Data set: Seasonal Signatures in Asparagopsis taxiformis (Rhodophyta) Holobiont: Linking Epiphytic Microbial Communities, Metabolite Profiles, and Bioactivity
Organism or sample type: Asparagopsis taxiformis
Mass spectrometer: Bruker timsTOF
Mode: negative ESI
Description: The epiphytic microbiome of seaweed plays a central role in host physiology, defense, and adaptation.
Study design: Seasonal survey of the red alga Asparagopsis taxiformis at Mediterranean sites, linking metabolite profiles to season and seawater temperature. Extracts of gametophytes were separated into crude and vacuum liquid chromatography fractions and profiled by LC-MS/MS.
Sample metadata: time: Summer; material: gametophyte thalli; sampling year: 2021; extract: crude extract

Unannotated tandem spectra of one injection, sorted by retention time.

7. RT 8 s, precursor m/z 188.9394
126.905(10000)

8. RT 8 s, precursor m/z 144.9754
144.965(10000)

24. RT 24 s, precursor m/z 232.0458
103.003(10000)

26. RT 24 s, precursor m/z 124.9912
124.992(10000)

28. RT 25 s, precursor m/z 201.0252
113.046(1835), 115.023(587), 127.003(637), 142.005(475), 157.035(10000), 158.030(475), 158.038(2634), 201.028(537)

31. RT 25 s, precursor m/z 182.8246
182.825(10000)

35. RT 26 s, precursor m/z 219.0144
138.874(10000)

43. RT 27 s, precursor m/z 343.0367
134.924(472), 136.877(549), 140.872(498), 157.034(1316), 160.920(792), 162.920(869), 178.978(1073), 180.827(2120), 182.826(1660), 198.875(741), 198.884(2439), 199.859(779), 199.883(1686), 200.819(536), 200.882(2949), 201.025(10000), 202.027(1954), 203.020(549), 208.867(524), 218.830(562), 222.775(575), 240.838(1814), 242.831(766)

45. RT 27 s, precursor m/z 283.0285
113.024(296), 126.905(592), 135.960(303), 138.876(402), 152.053(281), 157.035(3337), 158.037(743), 159.028(417), 163.819(372), 180.827(3269), 182.825(2769), 201.026(10000), 202.027(1562), 203.022(334)

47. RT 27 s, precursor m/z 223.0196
124.007(7354), 141.018(10000)

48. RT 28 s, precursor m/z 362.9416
136.873(3030), 180.827(4026), 184.822(2164), 201.025(4978), 218.789(5586), 220.787(7358), 220.930(10000), 222.967(1904), 226.880(1948), 242.835(1688), 260.740(3464), 262.738(3982), 280.849(2208)

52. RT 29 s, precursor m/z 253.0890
101.024(1237), 113.023(660), 119.037(684), 126.895(828), 126.935(552), 128.893(720), 152.040(696), 154.931(10000), 155.932(624), 156.926(564), 172.842(1909), 172.941(984), 175.059(444)

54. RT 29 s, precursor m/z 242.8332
124.006(4106), 126.904(5684), 138.022(10000), 149.067(4211), 149.073(7998), 169.030(3894), 184.825(7788), 198.847(4106)

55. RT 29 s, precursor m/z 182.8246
100.980(330), 106.982(344), 124.992(315), 162.914(344), 182.825(10000)

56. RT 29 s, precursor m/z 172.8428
100.216(261), 104.856(148), 112.936(216), 113.852(131), 120.623(148), 124.002(136), 126.895(5449), 128.035(165), 128.893(10000), 130.890(1669), 145.438(159), 156.936(159), 170.845(886), 170.943(142), 172.842(2219)

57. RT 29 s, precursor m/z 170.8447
126.895(10000), 128.893(9219), 168.944(182), 170.845(2000)

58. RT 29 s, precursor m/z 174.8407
104.969(123), 106.371(155), 127.006(114), 128.893(10000), 129.897(193), 130.891(2861), 154.931(114), 172.842(3708), 174.841(2043)

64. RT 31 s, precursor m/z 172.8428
100.076(149), 113.961(185), 115.772(143), 124.386(149), 126.895(7183), 127.901(245), 127.959(149), 128.893(10000), 129.871(209), 130.891(2534), 170.845(1812), 170.953(215), 172.842(4902)

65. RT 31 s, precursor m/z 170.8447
115.212(208), 126.895(7241), 128.893(10000), 153.969(208), 170.844(2576)

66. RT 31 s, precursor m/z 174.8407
105.820(190), 119.148(144), 127.901(121), 128.893(10000), 129.066(138), 129.898(167), 130.350(132), 130.890(1700), 158.840(126), 164.877(126), 172.843(3762), 174.842(2045)

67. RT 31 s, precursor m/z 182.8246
111.079(192), 113.392(163), 149.984(173), 180.826(4116), 182.825(10000)

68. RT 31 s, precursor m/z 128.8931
126.905(10000), 128.894(182)

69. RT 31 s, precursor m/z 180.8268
100.980(616), 124.008(491), 180.827(10000)

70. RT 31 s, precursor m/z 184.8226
184.823(10000)

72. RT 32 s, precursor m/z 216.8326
172.843(10000), 174.840(731)

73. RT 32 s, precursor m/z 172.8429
126.895(4829), 128.893(10000), 129.240(238), 129.479(207), 129.898(218), 130.889(2186), 131.047(332), 136.363(238), 140.996(373), 154.933(259), 170.845(1327), 170.944(238), 170.977(197), 172.843(5034)

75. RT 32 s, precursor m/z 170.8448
104.973(215), 109.636(301), 109.934(402), 126.868(373), 126.895(10000), 128.073(574), 128.894(7549), 129.541(172), 131.084(674), 131.933(330), 153.988(316), 155.045(416), 168.946(1421), 170.845(3416)

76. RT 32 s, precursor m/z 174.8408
105.450(276), 106.982(276), 112.364(348), 114.019(396), 128.893(10000), 128.987(552), 129.133(180), 130.890(1957), 131.083(384), 131.893(396), 155.047(408), 160.839(192), 160.845(312), 172.842(4885), 172.933(216), 174.841(1609)

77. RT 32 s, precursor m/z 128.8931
108.975(256), 126.905(10000), 126.947(225), 126.987(371), 128.892(262)

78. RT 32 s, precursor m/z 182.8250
137.712(303), 182.825(10000)

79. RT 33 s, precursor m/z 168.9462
168.947(10000)

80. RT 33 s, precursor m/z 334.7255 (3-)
125.008(126), 126.905(10000), 138.875(157), 140.872(114), 141.004(215), 154.932(116), 156.927(175), 170.979(154), 171.977(111), 175.938(134), 180.827(202), 184.822(228), 206.923(101), 216.830(164), 230.599(106), 230.861(101), 232.854(116), 253.092(175), 258.004(124), 275.063(481), 276.063(101), 293.069(106), 294.079(159), 332.726(2639), 332.756(139), 334.725(2649), 594.393(101)

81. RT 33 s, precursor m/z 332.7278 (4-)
126.905(10000), 141.005(171), 170.847(111), 170.944(101), 182.825(296), 184.825(173), 186.465(116), 188.013(118), 196.888(104), 198.881(210), 234.040(106), 242.834(145), 253.095(207), 275.061(282), 332.728(3953), 334.725(2908), 335.082(200), 336.086(113), 1066.475(118), 1287.961(120)

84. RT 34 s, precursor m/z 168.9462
109.933(7085), 168.945(10000)

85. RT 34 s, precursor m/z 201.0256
113.045(3250), 157.036(10000), 158.039(1201), 159.018(911)

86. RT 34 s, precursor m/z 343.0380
138.055(269), 157.036(531), 180.825(626), 184.823(451), 196.844(349), 201.026(10000), 202.027(1273), 203.022(742), 218.828(291), 242.835(313), 253.095(378)

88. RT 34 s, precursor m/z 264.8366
126.905(10000), 174.840(417), 182.824(1689), 220.829(7446)

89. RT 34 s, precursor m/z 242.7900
126.905(1663), 136.876(518), 138.870(558), 140.873(625), 149.072(2859), 159.014(1503), 160.018(505), 162.919(1170), 166.075(558), 168.033(505), 173.033(997), 182.820(798), 184.824(585), 185.047(864), 198.845(784), 200.840(692), 240.792(4641), 240.835(612), 242.791(10000)

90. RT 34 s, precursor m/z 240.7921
126.905(1732), 138.876(1248), 140.879(811), 149.073(1686), 159.015(2544), 160.923(624), 166.073(890), 182.825(1280), 198.841(765), 240.792(10000)

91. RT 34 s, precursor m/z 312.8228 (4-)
101.024(635), 113.025(338), 119.035(1134), 125.025(103), 126.904(2698), 143.035(263), 149.046(121), 161.046(793), 179.056(775), 235.082(199), 253.093(10000), 254.095(806), 255.097(207)

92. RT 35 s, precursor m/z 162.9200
118.910(10000)

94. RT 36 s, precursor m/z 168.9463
168.947(10000)

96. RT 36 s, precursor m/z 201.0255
113.047(3169), 114.048(925), 118.910(925), 157.035(10000), 158.040(964)

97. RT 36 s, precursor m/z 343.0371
106.980(240), 157.036(1208), 161.912(290), 178.955(247), 180.828(432), 182.826(425), 198.825(247), 200.883(333), 201.025(10000), 202.025(1542), 203.023(499), 216.831(259), 242.831(259)

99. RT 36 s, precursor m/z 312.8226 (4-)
101.024(588), 113.024(274), 119.034(984), 125.024(236), 126.905(2837), 143.035(390), 149.045(211), 161.045(1221), 162.048(113), 179.055(664), 235.081(124), 253.093(10000), 254.095(790), 255.099(254)

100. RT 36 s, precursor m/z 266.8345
124.002(3254), 124.990(3608), 126.905(10000), 143.021(2959), 157.038(2781), 176.952(2839), 206.982(2781)

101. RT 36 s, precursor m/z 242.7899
149.070(2808), 242.790(10000)

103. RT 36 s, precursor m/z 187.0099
141.004(6733), 143.019(10000), 144.021(7041), 159.014(7651)

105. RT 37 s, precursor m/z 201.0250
113.045(3269), 114.045(669), 157.036(10000), 158.038(803)

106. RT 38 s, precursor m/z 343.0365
157.035(801), 158.037(839), 182.823(408), 201.025(10000), 202.025(1769), 202.987(590), 253.019(333)

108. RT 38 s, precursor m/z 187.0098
100.031(2891), 115.025(4453), 141.004(6641), 143.015(4062), 143.021(4297), 159.014(10000)
